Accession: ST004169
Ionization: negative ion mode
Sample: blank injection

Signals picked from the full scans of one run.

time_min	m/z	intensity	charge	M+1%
11.35	160.075	4.7e4	-	-
11.38	107.049	6.7e4	-	-
11.38	192.004	5.8e4	-	-
11.38	126.008	5.5e4	-	-
11.38	393.058	5.5e4	-	-
11.38	99.044	4.9e4	-	-
11.42	297.242	6.7e4	-	-
11.42	120.019	6.7e4	-	-
11.42	155.070	6.2e4	-	-
11.42	99.007	6.1e4	-	-
11.42	124.002	6.1e4	-	-
11.42	169.122	5.9e4	-	-
11.42	237.004	5.0e4	-	-
11.42	241.047	3.8e4	-	-
11.45	253.216	6.8e4	-	-
11.45	79.955	5.8e4	-	-
11.49	133.064	7.3e4	-	-
11.49	388.032	4.3e4	-	-
11.52	248.079	1.3e5	-	-
11.52	368.035	5.7e4	-	-
11.52	329.287	5.7e4	-	-
11.52	189.023	4.0e4	-	-
11.55	172.141	8.1e4	-	-
11.55	409.053	6.7e4	-	-
11.55	145.122	5.9e4	-	-
11.55	273.016	5.0e4	-	-
11.58	127.038	8.9e4	-	-
11.58	139.050	7.7e4	-	-
11.58	140.964	6.0e4	-	-
11.58	205.158	5.2e4	-	-
11.58	162.029	5.0e4	-	-
11.58	118.039	4.5e4	-	-
11.62	149.988	8.5e4	-	-
11.62	237.870	7.4e4	-	-
11.62	206.030	5.6e4	-	-
11.62	203.029	4.1e4	-	-
11.65	136.009	1.4e5	-	-
11.65	124.993	1.2e5	-	-
11.65	240.870	1.2e5	-	-
11.65	199.133	1.2e5	-	-
11.65	238.869	9.0e4	-	-
11.65	234.871	8.3e4	-	-
11.65	198.012	7.0e4	-	-
11.65	236.869	6.3e4	-	-
11.65	136.021	6.3e4	-	-
11.68	149.987	1.4e5	-	-
11.68	208.015	1.2e5	-	-
11.68	253.011	5.7e4	-	-
11.68	166.956	5.1e4	-	-
11.72	283.047	6.9e4	-	-
11.72	257.239	5.8e4	-	-
11.72	183.138	5.2e4	-	-
11.72	239.870	5.1e4	-	-
11.72	127.050	4.5e4	-	-
11.72	134.960	4.3e4	-	-
11.75	237.090	6.2e4	-	-
11.75	170.017	5.8e4	-	-
11.75	208.044	5.8e4	-	-
11.75	154.049	4.3e4	-	-
11.75	158.089	3.8e4	-	-
11.79	238.107	7.4e4	-	-
11.79	343.032	6.9e4	-	-
11.79	255.026	6.8e4	-	-
11.79	162.955	4.1e4	-	-
11.79	212.010	3.9e4	-	-
11.82	205.007	8.3e4	-	-
11.82	125.096	6.0e4	-	-
11.82	111.007	5.2e4	-	-
11.82	286.021	4.1e4	-	-
11.85	222.041	1.2e5	-	-
11.85	201.112	7.8e4	-	-
11.85	114.950	7.2e4	-	-
11.85	120.019	5.6e4	-	-
11.85	199.036	5.1e4	-	-
11.85	249.148	4.5e4	-	-
11.89	242.031	9.1e4	-	-
11.89	235.010	7.7e4	-	-
11.89	242.872	5.4e4	-	-
11.89	99.007	4.4e4	-	-
11.89	135.018	4.2e4	-	-
11.92	316.042	9.8e4	-	-
11.92	261.028	5.2e4	-	-
11.95	99.044	7.3e4	-	-
11.95	268.070	5.6e4	-	-
11.98	116.981	1.2e5	-	-
11.98	134.034	7.9e4	-	-
11.98	184.966	7.3e4	-	-
11.98	140.034	6.5e4	-	-
11.98	242.175	4.1e4	-	-
11.98	330.998	3.9e4	-	-
12.02	239.139	8.8e4	-	-
12.02	139.974	8.0e4	-	-
12.02	277.183	7.7e4	-	-
12.02	205.158	6.8e4	-	-
12.02	171.013	6.0e4	-	-
12.02	174.505	5.9e4	-	-
12.05	115.050	5.6e4	-	-
12.05	184.960	5.3e4	-	-
12.09	138.942	8.1e4	-	-
12.09	173.514	6.8e4	-	-
12.09	301.010	6.0e4	-	-
12.09	297.027	5.8e4	-	-
12.09	390.048	5.6e4	-	-
12.09	237.090	5.6e4	-	-
12.09	210.025	5.4e4	-	-
12.09	260.041	4.9e4	-	-
12.09	254.918	4.9e4	-	-
12.09	154.049	4.3e4	-	-
12.12	102.008	6.8e4	-	-
12.12	253.011	5.9e4	-	-
12.12	188.938	4.7e4	-	-
12.15	136.008	1.4e5	-	-
12.15	124.993	1.3e5	-	-
12.15	208.015	1.3e5	-	-
12.15	160.060	6.9e4	-	-
12.15	305.032	6.2e4	-	-
12.18	213.148	9.5e4	-	-
12.18	121.039	8.3e4	-	-
12.18	200.910	6.1e4	-	-
12.18	124.002	5.2e4	-	-
12.18	290.901	4.9e4	-	-
12.18	128.011	4.2e4	-	-
12.18	181.998	3.9e4	-	-
12.22	149.987	1.3e5	-	-
12.22	269.248	6.4e4	-	-
12.22	368.054	4.4e4	-	-
12.22	213.112	4.2e4	-	-
12.25	288.026	8.0e4	-	-
12.25	129.029	8.0e4	-	-
12.25	85.011	6.9e4	-	-
12.25	225.023	6.3e4	-	-
12.25	243.025	6.2e4	-	-
12.25	356.064	5.5e4	-	-
12.25	278.042	5.1e4	-	-
12.25	79.955	4.8e4	-	-
12.25	178.013	4.7e4	-	-
12.25	90.008	4.6e4	-	-
12.25	273.015	3.6e4	-	-
12.29	361.094	8.7e4	-	-
12.29	240.999	7.2e4	-	-
12.29	260.042	5.4e4	-	-
12.29	393.058	5.4e4	-	-
12.29	221.020	5.0e4	-	-
12.32	177.091	6.9e4	-	-
12.32	309.027	6.7e4	-	-
12.32	229.047	6.3e4	-	-
12.32	112.050	5.6e4	-	-
12.32	76.969	4.8e4	-	-
12.32	167.020	4.7e4	-	-
12.35	172.096	6.0e4	-	-
12.35	116.958	4.7e4	-	-
12.39	131.992	9.4e4	-	-
12.39	192.004	9.0e4	-	-
12.39	145.122	6.9e4	-	-
12.42	125.002	1.2e5	-	-
12.42	138.939	9.8e4	-	-
12.42	238.036	6.7e4	-	-
12.42	286.021	5.6e4	-	-
12.46	165.996	6.8e4	-	-
12.46	377.016	6.8e4	-	-
12.46	126.018	6.3e4	-	-
12.46	160.948	5.4e4	-	-
12.46	99.044	4.4e4	-	-
12.46	327.037	4.4e4	-	-
12.49	136.009	1.5e5	-	-
12.49	117.927	8.5e4	-	-
12.49	368.035	5.7e4	-	-
12.49	388.032	5.1e4	-	-
12.53	204.016	1.4e5	-	-
12.53	222.028	6.0e4	-	-
12.53	232.046	5.2e4	-	-
12.53	124.002	5.2e4	-	-
12.53	116.042	4.4e4	-	-
12.53	155.045	3.6e4	-	-
12.56	149.987	1.4e5	-	-
12.56	194.904	1.3e5	-	-
12.56	77.013	8.8e4	-	-
12.56	170.959	6.6e4	-	-
12.56	333.026	5.7e4	-	-
12.56	189.004	4.5e4	-	-
12.59	131.011	8.7e4	-	-
12.59	136.021	7.6e4	-	-
12.59	128.966	7.1e4	-	-
12.59	183.030	6.2e4	-	-
12.59	108.044	5.6e4	-	-
12.59	134.034	5.4e4	-	-
12.63	170.017	7.6e4	-	-
12.63	309.027	6.6e4	-	-
12.63	228.931	5.4e4	-	-
12.63	255.026	4.5e4	-	-
12.63	83.993	4.4e4	-	-
12.66	136.008	1.5e5	-	-
12.66	173.080	8.8e4	-	-
12.66	231.999	6.7e4	-	-
12.66	172.014	6.5e4	-	-
12.66	126.008	6.1e4	-	-
12.66	159.001	6.0e4	-	-
12.66	111.044	5.7e4	-	-
12.66	130.058	5.5e4	-	-
12.66	253.011	4.9e4	-	-
